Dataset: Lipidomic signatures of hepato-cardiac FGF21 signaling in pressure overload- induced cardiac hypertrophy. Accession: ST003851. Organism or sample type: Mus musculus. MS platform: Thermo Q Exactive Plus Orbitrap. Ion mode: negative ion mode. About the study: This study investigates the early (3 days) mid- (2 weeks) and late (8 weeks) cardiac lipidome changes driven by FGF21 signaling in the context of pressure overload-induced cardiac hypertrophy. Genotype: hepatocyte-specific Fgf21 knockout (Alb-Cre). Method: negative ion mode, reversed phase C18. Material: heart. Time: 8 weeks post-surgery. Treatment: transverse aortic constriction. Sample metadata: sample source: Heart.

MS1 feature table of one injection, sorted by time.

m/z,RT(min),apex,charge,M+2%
381.2326,15.65,5.7e4,-,-
465.0181,15.66,8.2e4,-,-
289.0119,15.66,8.2e4,-,-
245.0042,15.66,7.4e4,-,-
214.8508,15.67,3.5e5,-,-
208.8485,15.67,2.6e5,-,-
336.8564,15.67,2.2e5,-,-
251.1401,15.67,1.2e5,-,-
230.9880,15.67,8.6e4,-,-
194.0814,15.67,6.4e4,-,-
193.9258,15.67,6.0e4,-,-
284.9974,15.67,5.7e4,-,-
335.8568,15.69,8.9e4,-,-
172.8309,15.69,6.8e4,-,-
220.8725,15.69,6.6e4,-,-
661.0322,15.69,6.0e4,-,-
469.0298,15.72,9.3e4,-,-
194.8526,15.72,8.0e4,-,-
655.0611,15.72,6.6e4,-,-
221.0927,15.72,6.3e4,-,-
174.8277,15.72,5.9e4,-,-
265.1197,15.73,6.3e4,-,-
399.0271,15.73,6.2e4,-,-
424.1784,15.73,6.0e4,-,-
176.9971,15.73,5.9e4,-,-
265.1560,15.73,5.7e4,-,-
228.1350,15.75,5.9e4,-,-
158.8919,15.76,2.1e5,-,-
161.8883,15.79,6.1e4,-,-
252.9906,15.80,6.5e4,-,-
603.0479,15.80,5.8e4,-,-
547.0591,15.80,5.7e4,-,-
1427.9978,15.83,9.6e4,1,-
367.0043,15.83,8.0e4,-,-
395.0155,15.83,5.9e4,-,-
317.0060,15.83,5.7e4,-,-
175.8877,15.84,9.6e4,-,-
293.1798,15.85,1.5e5,-,-
445.0122,15.85,6.3e4,-,-
589.0323,15.85,6.1e4,-,-
435.0277,15.86,7.8e4,-,-
1455.0162,15.86,7.2e4,-,-
238.9321,15.86,6.2e4,-,-
673.4827,15.87,6.9e4,-,-
381.2325,15.87,5.8e4,-,-
519.0270,15.88,8.2e4,-,-
205.0975,15.88,7.2e4,-,-
367.0206,15.88,6.6e4,-,-
675.0479,15.88,6.3e4,-,-
599.0352,15.88,6.1e4,-,-
499.0410,15.88,6.1e4,-,-
255.0062,15.88,5.8e4,-,-
539.0352,15.90,5.7e4,-,-
557.0257,15.90,5.7e4,-,-
633.0377,15.91,6.3e4,-,-
575.0533,15.93,6.9e4,-,-
517.0312,15.93,6.7e4,-,-
230.9882,15.93,6.5e4,-,-
235.9307,15.93,6.0e4,-,-
665.0447,15.94,6.0e4,-,-
679.0600,15.94,5.9e4,-,-
475.0224,15.95,6.6e4,-,-
569.0248,15.95,6.3e4,-,-
230.9879,15.97,6.6e4,-,-
515.0153,15.98,7.3e4,-,-
445.0322,15.98,6.7e4,-,-
363.0096,15.98,6.1e4,-,-
246.8237,16.00,3.6e5,-,-
180.8551,16.00,3.5e5,-,-
211.8494,16.00,2.7e5,-,-
206.8784,16.00,2.5e5,-,-
173.8813,16.00,1.9e5,-,-
184.8577,16.00,1.9e5,-,-
248.8258,16.00,1.7e5,-,-
333.8568,16.00,1.4e5,-,-
199.8482,16.00,1.2e5,-,-
334.8558,16.00,1.1e5,-,-
189.8605,16.00,1.1e5,-,-
194.8526,16.00,9.9e4,-,-
236.8686,16.00,9.3e4,-,-
194.9878,16.00,8.1e4,-,-
581.0444,16.00,6.6e4,-,-
225.9262,16.00,6.4e4,-,-
152.9102,16.00,6.0e4,-,-
697.0507,16.00,5.8e4,-,-
197.8514,16.01,3.8e5,-,-
186.1126,16.01,3.6e5,-,-
179.8561,16.01,3.6e5,-,-
195.8544,16.01,3.1e5,-,-
165.8362,16.01,2.9e5,-,-
163.8392,16.01,2.8e5,-,-
209.8799,16.01,2.8e5,-,-
240.8251,16.01,2.5e5,-,-
161.9125,16.01,2.4e5,-,-
203.8775,16.01,2.2e5,-,-
172.8292,16.01,2.1e5,-,-
218.8752,16.01,2.0e5,-,-
199.8503,16.01,2.0e5,-,-
211.8463,16.01,1.5e5,-,-
242.9058,16.01,1.5e5,-,-
